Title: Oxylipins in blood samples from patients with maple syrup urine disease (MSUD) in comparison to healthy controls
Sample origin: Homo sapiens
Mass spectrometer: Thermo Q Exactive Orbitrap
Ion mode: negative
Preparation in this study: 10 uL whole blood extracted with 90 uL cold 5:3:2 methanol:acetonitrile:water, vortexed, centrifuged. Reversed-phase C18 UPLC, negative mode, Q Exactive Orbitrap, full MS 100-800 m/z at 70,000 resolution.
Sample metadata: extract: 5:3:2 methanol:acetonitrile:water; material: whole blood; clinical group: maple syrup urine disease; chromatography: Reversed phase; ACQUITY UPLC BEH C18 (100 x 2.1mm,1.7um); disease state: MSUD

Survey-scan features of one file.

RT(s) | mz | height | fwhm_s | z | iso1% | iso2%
279 | 600.204 | 1.2e5 | 3 | 1 | 41 | -
279 | 125.070 | 1.0e5 | 3 | - | - | -
279 | 301.217 | 6.7e4 | 2 | - | - | -
279 | 636.255 | 3.8e5 | 3 | 1 | 36 | -
279 | 421.227 | 3.2e5 | 3 | 1 | 25 | -
279 | 598.251 | 1.9e5 | 2 | 1 | 30 | -
279 | 630.236 | 1.9e5 | 3 | 1 | 31 | -
279 | 614.259 | 1.8e5 | 2 | 1 | 36 | -
279 | 558.237 | 1.7e5 | 2 | 1 | 25 | 27
279 | 610.373 | 1.5e5 | 4 | 1 | 30 | -
279 | 420.252 | 9.4e4 | 3 | - | - | -
279 | 620.231 | 7.5e4 | 2 | - | - | -
279 | 698.225 | 7.2e4 | 3 | - | - | -
280 | 323.259 | 4.2e5 | 4 | 1 | 22 | -
280 | 489.359 | 2.3e5 | 3 | 1 | 32 | -
280 | 656.022 | 1.5e5 | 2 | - | - | -
280 | 529.304 | 8.0e4 | 3 | - | - | -
280 | 704.243 | 7.3e4 | 3 | - | - | -
280 | 584.239 | 7.0e4 | 3 | - | - | -
280 | 780.431 | 6.8e4 | 6 | - | - | -
280 | 776.399 | 7.5e4 | 6 | - | - | -
280 | 410.268 | 5.2e4 | 2 | - | - | -
281 | 317.212 | 2.2e5 | 3 | 1 | 21 | -
281 | 339.254 | 1.1e5 | 5 | - | - | -
281 | 441.253 | 2.5e5 | 3 | 1 | 25 | -
281 | 132.922 | 1.9e5 | 286 | - | - | -
281 | 223.170 | 1.4e5 | 3 | - | - | -
281 | 485.279 | 1.2e5 | 3 | 1 | 30 | -
281 | 457.236 | 7.6e4 | 2 | - | - | -
281 | 437.327 | 7.0e4 | 10 | - | - | -
281 | 566.250 | 5.2e5 | 3 | 1 | 27 | -
281 | 554.288 | 4.6e5 | 2 | 1 | 29 | -
281 | 540.352 | 3.1e5 | 3 | 1 | 32 | -
281 | 750.420 | 1.2e5 | 6 | 1 | 46 | -
281 | 144.102 | 1.2e5 | 3 | - | - | -
281 | 681.382 | 1.1e5 | 10 | - | - | -
281 | 734.389 | 1.0e5 | 11 | - | - | -
281 | 736.404 | 9.8e4 | 9 | 1 | 39 | -
281 | 329.270 | 9.3e4 | 3 | - | - | -
281 | 428.374 | 8.8e4 | 3 | - | - | -
